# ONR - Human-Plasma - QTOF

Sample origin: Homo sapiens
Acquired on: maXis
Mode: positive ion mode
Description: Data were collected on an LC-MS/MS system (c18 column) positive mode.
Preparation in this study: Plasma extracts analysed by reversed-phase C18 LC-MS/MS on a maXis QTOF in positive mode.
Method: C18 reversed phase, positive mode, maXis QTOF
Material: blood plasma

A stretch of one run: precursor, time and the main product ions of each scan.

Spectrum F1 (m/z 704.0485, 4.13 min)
701.3928 100 / 644.0101 80 / 702.3970 35 / 645.0200 15 / 602.0240 6

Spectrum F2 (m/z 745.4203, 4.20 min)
745.4193 100 / 129.0505 5 / 705.9851 3 / 644.0117 3

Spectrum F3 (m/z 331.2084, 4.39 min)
331.2079 100 / 255.1123 29 / 227.1156 5

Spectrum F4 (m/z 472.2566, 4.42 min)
472.2565 100 / 469.2461 10

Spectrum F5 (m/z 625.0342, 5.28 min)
622.0286 100 / 623.0316 19 / 540.0055 11 / 477.9894 5 / 558.0178 4

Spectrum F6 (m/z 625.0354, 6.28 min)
622.0287 100 / 623.0317 17 / 540.0052 11 / 477.9885 4 / 558.0154 4

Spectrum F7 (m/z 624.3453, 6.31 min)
622.0287 100 / 540.0062 11 / 477.9894 5 / 558.0172 4

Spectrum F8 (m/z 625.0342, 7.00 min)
622.0293 100 / 623.0325 18 / 540.0068 11 / 477.9892 4 / 558.0187 4

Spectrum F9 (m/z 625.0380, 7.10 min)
622.0291 100 / 623.0322 17 / 540.0059 11 / 477.9894 4 / 558.0175 4

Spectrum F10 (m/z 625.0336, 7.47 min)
622.0287 100 / 623.0319 16 / 540.0061 12 / 477.9889 5 / 558.0168 3

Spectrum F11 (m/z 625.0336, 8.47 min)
622.0284 100 / 623.0319 16 / 540.0053 11 / 477.9894 4 / 558.0169 3

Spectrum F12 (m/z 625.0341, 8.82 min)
622.0291 100 / 623.0316 18 / 540.0054 11 / 477.9898 5 / 558.0161 3

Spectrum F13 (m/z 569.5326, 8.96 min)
569.5317 100 / 551.5189 30 / 566.6281 9 / 313.2922 8 / 552.5332 8 / 282.2895 6 / 317.2444 6 / 567.6205 5
113.0785 5 / 256.8312 5

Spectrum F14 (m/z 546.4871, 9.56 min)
546.4894 100 / 528.4750 35 / 123.0399 24 / 298.3423 23 / 184.8832 19 / 80.9482 16 / 510.4609 14 / 544.3925 13

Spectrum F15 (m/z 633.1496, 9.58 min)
633.1494 100 / 357.0650 8 / 266.9977 4 / 355.0705 4 / 356.0683 3 / 223.0620 3 / 285.0091 2 / 287.0075 2
358.0690 2 / 281.0500 2 / 283.0479 1 / 373.0942 1 / 301.0578 1 / 73.0466 1

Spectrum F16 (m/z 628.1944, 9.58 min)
355.0692 100 / 223.0620 42 / 356.0703 40 / 299.0611 34 / 285.0083 31 / 281.0490 22 / 357.0669 19 / 371.1025 18
266.9984 16 / 359.0294 16 / 225.0396 13 / 341.0169 12 / 429.0874 9 / 224.0640 9

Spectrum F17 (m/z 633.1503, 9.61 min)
633.1491 100 / 357.0674 7 / 355.0710 5 / 356.0700 5 / 223.0604 3 / 225.0550 3 / 299.0611 3 / 285.0082 2
287.0077 2 / 301.0574 2 / 283.0486 2 / 286.0086 2 / 267.0036 2 / 361.0310 2

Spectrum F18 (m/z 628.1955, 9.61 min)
355.0697 100 / 223.0619 59 / 356.0691 37 / 285.0081 33 / 299.0602 28 / 281.0499 27 / 371.1006 27 / 266.9984 25
225.0421 23 / 359.0281 23 / 357.0662 21 / 73.0465 14 / 286.0137 11 / 207.0310 11

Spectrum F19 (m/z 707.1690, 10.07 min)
707.1687 100 / 357.0663 4 / 373.1005 4 / 355.0685 3 / 356.0689 3 / 281.0511 3 / 361.0283 2 / 266.9968 2
300.0631 2 / 184.8873 2 / 223.0659 2 / 287.0079 2 / 431.0840 2 / 358.0736 2

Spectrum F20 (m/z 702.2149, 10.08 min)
355.0698 100 / 223.0634 38 / 356.0696 37 / 299.0608 31 / 371.1014 30 / 359.0272 29 / 341.0177 26 / 281.0496 23
429.0858 22 / 285.0103 19 / 357.0674 15 / 266.9967 14 / 360.0291 12 / 297.0817 12

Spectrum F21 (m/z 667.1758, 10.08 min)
359.0273 100 / 341.0164 93 / 429.0863 50 / 355.0671 45 / 221.0829 29 / 285.0102 24 / 311.2940 24 / 360.0294 24
149.0438 23 / 225.0398 21 / 343.0178 20 / 361.0274 20 / 342.0180 19 / 430.0900 18

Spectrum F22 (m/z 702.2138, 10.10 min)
355.0693 100 / 223.0616 39 / 299.0615 38 / 356.0681 32 / 341.0169 26 / 359.0282 24 / 281.0504 24 / 429.0867 23
266.9978 17 / 285.0087 15 / 371.1001 15 / 357.0641 15 / 225.0432 14 / 297.0812 11

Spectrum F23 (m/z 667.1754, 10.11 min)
359.0296 100 / 341.0193 82 / 429.0893 46 / 355.0686 46 / 147.0647 36 / 221.0834 33 / 311.2928 30 / 225.0411 28
149.0427 26 / 342.0197 26 / 167.0532 22 / 343.0144 21 / 285.0088 21 / 360.0282 21

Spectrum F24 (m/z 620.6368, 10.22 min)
540.0057 100 / 477.9879 34 / 558.0162 30 / 393.9705 20 / 455.9875 20 / 475.9942 19 / 541.0085 13 / 413.9753 13
415.9714 11 / 331.9526 11 / 351.9619 7 / 457.9822 6 / 289.9429 5 / 269.9357 5

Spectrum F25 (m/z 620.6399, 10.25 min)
540.0056 100 / 477.9889 37 / 558.0172 34 / 475.9937 23 / 393.9702 21 / 455.9869 20 / 413.9769 14 / 415.9731 12
331.9529 12 / 541.0082 10 / 351.9589 8 / 289.9420 7 / 457.9833 6 / 373.9630 4

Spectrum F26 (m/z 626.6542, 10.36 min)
623.0321 100 / 624.0323 62 / 541.0069 16 / 625.0372 8 / 542.0063 5 / 540.0052 5 / 477.9876 4 / 559.0154 4
622.0385 4 / 456.9928 4 / 476.9953 3 / 190.8989 3 / 478.9906 3

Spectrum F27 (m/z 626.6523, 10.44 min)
623.0317 100 / 624.0319 74 / 541.0091 15 / 625.0373 9 / 190.8992 6 / 542.0121 6 / 477.9904 6 / 622.0350 6
540.0029 5 / 559.0145 4 / 414.9797 4 / 478.9935 4 / 393.9712 4 / 456.9933 3

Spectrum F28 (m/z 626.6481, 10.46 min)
623.0321 100 / 624.0343 66 / 541.0046 13 / 625.0367 6 / 559.0171 6 / 477.9930 6 / 478.9925 5 / 542.0146 5
622.0292 4 / 190.9009 4 / 560.0188 4 / 394.9806 4 / 395.9646 3

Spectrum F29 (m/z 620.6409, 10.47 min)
540.0062 100 / 477.9893 37 / 558.0167 33 / 475.9933 21 / 393.9701 19 / 455.9873 16 / 413.9753 13 / 415.9726 12
331.9541 11 / 541.0083 10 / 289.9428 7 / 351.9574 6 / 457.9827 6 / 353.9562 5

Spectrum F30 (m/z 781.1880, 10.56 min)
781.1886 100 / 357.0699 8 / 356.0679 6 / 355.0706 5 / 373.0981 3 / 223.0618 3 / 371.1012 3 / 299.0608 3
283.0464 3 / 361.0284 2 / 341.0193 2 / 281.0518 2 / 372.1009 2 / 225.0403 2

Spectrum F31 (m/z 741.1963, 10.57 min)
299.0613 100 / 281.0511 97 / 359.0274 72 / 341.0191 46 / 149.0442 42 / 147.0646 33 / 415.0351 31 / 239.0943 30
355.0695 30 / 300.0628 29 / 221.0850 28 / 225.0430 27 / 429.0866 26 / 282.0533 23

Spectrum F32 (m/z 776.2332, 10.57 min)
355.0701 100 / 356.0698 41 / 223.0624 40 / 299.0616 39 / 371.1003 38 / 281.0507 30 / 359.0274 28 / 429.0868 26
341.0188 19 / 357.0699 18 / 285.0086 14 / 372.1006 13 / 225.0434 11 / 430.0887 11

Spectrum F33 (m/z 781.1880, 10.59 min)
781.1874 100 / 357.0650 6 / 356.0712 6 / 355.0706 5 / 359.0294 4 / 223.0652 3 / 373.0978 3 / 299.0598 3
281.0522 3 / 285.0097 2 / 341.0192 2 / 283.0479 2 / 358.0690 2 / 371.1005 2

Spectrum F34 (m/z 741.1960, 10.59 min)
299.0606 100 / 281.0508 97 / 359.0283 51 / 149.0433 45 / 341.0197 44 / 415.0399 42 / 355.0685 40 / 221.0841 38
282.0504 35 / 300.0629 34 / 147.0646 30 / 225.0412 29 / 239.0928 26 / 167.0542 26

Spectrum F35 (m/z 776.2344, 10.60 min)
355.0690 100 / 223.0634 43 / 356.0696 42 / 299.0594 36 / 359.0268 34 / 281.0515 25 / 371.0999 25 / 341.0155 23
357.0657 21 / 285.0124 18 / 372.1010 15 / 224.0674 15 / 360.0213 14 / 297.0808 13

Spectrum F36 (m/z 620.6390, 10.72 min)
540.0059 100 / 477.9902 42 / 558.0164 33 / 475.9953 24 / 393.9705 21 / 455.9858 20 / 413.9775 14 / 331.9540 13
541.0076 12 / 415.9726 11 / 351.9607 7 / 289.9435 7 / 457.9822 5 / 395.9657 5

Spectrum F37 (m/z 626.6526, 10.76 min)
623.0328 100 / 624.0327 72 / 541.0087 13 / 559.0140 10 / 625.0329 8 / 190.8997 7 / 540.0016 6 / 622.0229 6
542.0067 5 / 415.9784 4 / 476.9973 3 / 478.9863 3

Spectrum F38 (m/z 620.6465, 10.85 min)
540.0056 100 / 477.9891 36 / 558.0161 34 / 475.9930 21 / 393.9710 20 / 455.9871 17 / 415.9718 13 / 331.9530 12
413.9749 10 / 541.0096 10 / 351.9594 8 / 289.9429 6 / 457.9824 6 / 353.9552 5

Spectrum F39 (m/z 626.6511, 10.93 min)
623.0315 100 / 624.0330 80 / 541.0098 20 / 190.9003 11 / 542.0151 10 / 625.0331 9 / 393.9681 7 / 559.0208 5
478.9927 5 / 540.0072 5 / 622.0226 5 / 394.9702 3 / 456.9897 3 / 415.9761 3

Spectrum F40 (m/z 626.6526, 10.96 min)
623.0323 100 / 624.0343 73 / 541.0075 16 / 542.0111 8 / 625.0375 8 / 478.9876 6 / 394.9739 5 / 559.0219 5
190.9022 5 / 393.9687 5 / 415.9712 4 / 477.9870 4 / 622.0310 4 / 351.9626 4

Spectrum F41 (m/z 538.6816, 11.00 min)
282.2769 100 / 281.2935 37 / 299.3082 22 / 283.2815 18 / 318.7910 18 / 453.7916 15 / 363.7941 12 / 426.7944 11
209.0755 11 / 408.7851 10 / 355.0691 9 / 336.7999 9 / 190.8960 8 / 123.0396 6

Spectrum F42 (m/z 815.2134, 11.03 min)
355.0695 100 / 221.0828 43 / 356.0703 40 / 299.0622 37 / 239.0945 35 / 281.0508 33 / 149.0447 23 / 359.0298 20
415.0326 19 / 357.0657 18 / 266.9971 16 / 225.0425 16 / 285.0099 15 / 167.0538 13

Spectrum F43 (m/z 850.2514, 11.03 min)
355.0695 100 / 371.1000 36 / 356.0691 32 / 223.0625 26 / 299.0614 26 / 359.0282 25 / 357.0685 24 / 429.0884 24
281.0508 21 / 341.0184 18 / 372.1002 17 / 285.0106 16 / 445.1189 10 / 373.0934 10

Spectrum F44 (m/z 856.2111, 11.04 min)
856.2058 100 / 356.0710 19 / 357.0668 18 / 355.0686 15 / 358.0688 13 / 373.0952 10 / 223.0635 9 / 299.0611 7
371.0994 6 / 361.0271 6 / 190.9008 6 / 224.0582 5 / 281.0493 5 / 266.9996 4

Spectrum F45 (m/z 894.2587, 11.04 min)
355.0697 100 / 356.0694 27 / 429.0860 25 / 371.1010 20 / 299.0600 20 / 357.0693 17 / 341.0171 17 / 359.0277 16
281.0499 14 / 223.0629 12 / 239.0939 9 / 415.0353 8 / 285.0111 8 / 372.1022 8

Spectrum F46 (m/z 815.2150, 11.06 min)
355.0696 100 / 299.0598 39 / 356.0699 37 / 281.0501 30 / 221.0839 30 / 147.0645 29 / 285.0095 26 / 239.0934 24
341.0191 24 / 359.0283 23 / 357.0696 22 / 415.0378 22 / 266.9983 22 / 225.0406 18

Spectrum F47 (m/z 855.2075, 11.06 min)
855.2079 100 / 355.0685 32 / 371.1011 32 / 299.0622 24 / 357.0683 22 / 356.0672 20 / 223.0660 14 / 285.0073 13
190.9022 12 / 281.0501 12 / 372.0984 12 / 429.0897 12 / 358.0686 11 / 361.0261 10

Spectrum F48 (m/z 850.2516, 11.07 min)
355.0695 100 / 371.1002 44 / 356.0714 37 / 429.0896 33 / 299.0613 28 / 357.0699 28 / 223.0622 25 / 281.0508 23
341.0197 22 / 359.0309 18 / 372.0979 14 / 430.0895 12 / 300.0599 12 / 360.0279 11

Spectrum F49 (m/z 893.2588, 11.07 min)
355.0711 100 / 356.0687 37 / 299.0624 29 / 429.0904 25 / 371.1018 23 / 359.0274 19 / 360.0318 18 / 341.0185 18
190.9011 16 / 357.0706 16 / 281.0528 15 / 239.0947 13 / 223.0598 12 / 372.1030 12

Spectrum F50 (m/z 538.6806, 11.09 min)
282.2790 100 / 318.7907 34 / 283.2819 23 / 408.7874 22 / 299.3015 20 / 363.7886 19 / 281.2938 18 / 336.8023 18
381.7984 16 / 190.9027 13 / 426.7913 11 / 453.7859 10 / 300.3028 8 / 285.0060 7

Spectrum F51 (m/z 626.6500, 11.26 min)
623.0316 100 / 624.0351 59 / 541.0085 15 / 625.0374 6 / 542.0099 6 / 622.0308 5 / 540.0080 5 / 478.9910 4
190.9016 4 / 559.0159 4 / 479.9952 3 / 475.9918 3

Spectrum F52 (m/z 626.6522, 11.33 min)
623.0314 100 / 624.0338 69 / 541.0118 11 / 542.0129 8 / 625.0397 7 / 478.9908 6 / 622.0345 5 / 477.9969 5
559.0156 5 / 190.9005 5 / 560.0209 4 / 540.0089 4 / 415.9742 3 / 476.9970 3

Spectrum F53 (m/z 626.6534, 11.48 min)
623.0327 100 / 624.0348 68 / 541.0081 12 / 190.9007 10 / 542.0123 9 / 540.0078 6 / 625.0355 5 / 477.9883 4
559.0222 4 / 355.0679 4 / 478.9896 4 / 622.0271 4 / 456.9921 4 / 476.9936 4

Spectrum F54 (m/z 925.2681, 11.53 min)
355.0697 100 / 371.0998 36 / 429.0858 31 / 359.0276 29 / 356.0702 28 / 299.0615 22 / 357.0664 19 / 341.0171 18
223.0631 16 / 281.0518 13 / 285.0092 13 / 372.1010 11 / 430.0920 11 / 445.1179 10

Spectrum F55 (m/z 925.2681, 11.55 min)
355.0698 100 / 429.0898 35 / 371.1034 33 / 356.0697 33 / 341.0169 24 / 373.0935 20 / 431.0876 19 / 281.0513 19
299.0606 19 / 285.0119 17 / 223.0617 17 / 445.1221 16 / 357.0690 15 / 359.0277 15

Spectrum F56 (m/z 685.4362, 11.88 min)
685.4373 100 / 190.9025 1 / 90.9732 1

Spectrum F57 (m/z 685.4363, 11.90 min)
685.4362 100

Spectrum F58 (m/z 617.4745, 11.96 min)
559.5187 100 / 615.5797 40 / 560.5226 39 / 540.0050 38 / 477.9877 17 / 558.0167 12 / 455.9843 10 / 475.9861 9
393.9679 9 / 561.5204 8 / 415.9716 7 / 353.9572 5 / 331.9538 4 / 351.9631 4

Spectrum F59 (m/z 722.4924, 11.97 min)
685.4339 100 / 686.4385 23 / 663.4544 10 / 607.3888 9 / 495.2659 9 / 551.3254 5 / 496.2648 4 / 664.4536 3

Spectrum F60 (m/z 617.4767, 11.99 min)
559.5168 100 / 540.0037 48 / 560.5186 34 / 615.5805 29 / 477.9896 20 / 558.0169 14 / 475.9950 8 / 413.9749 6
393.9677 5 / 415.9721 5 / 351.9575 5 / 561.5254 5 / 457.9898 5 / 455.9932 4

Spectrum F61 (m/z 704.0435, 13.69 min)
644.0093 100 / 645.0179 27 / 602.0226 9 / 646.0150 3

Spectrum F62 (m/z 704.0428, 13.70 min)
644.0107 100 / 645.0146 15 / 602.0187 5

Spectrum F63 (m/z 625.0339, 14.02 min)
622.0287 100 / 623.0318 18 / 540.0061 11 / 477.9886 4 / 558.0170 4
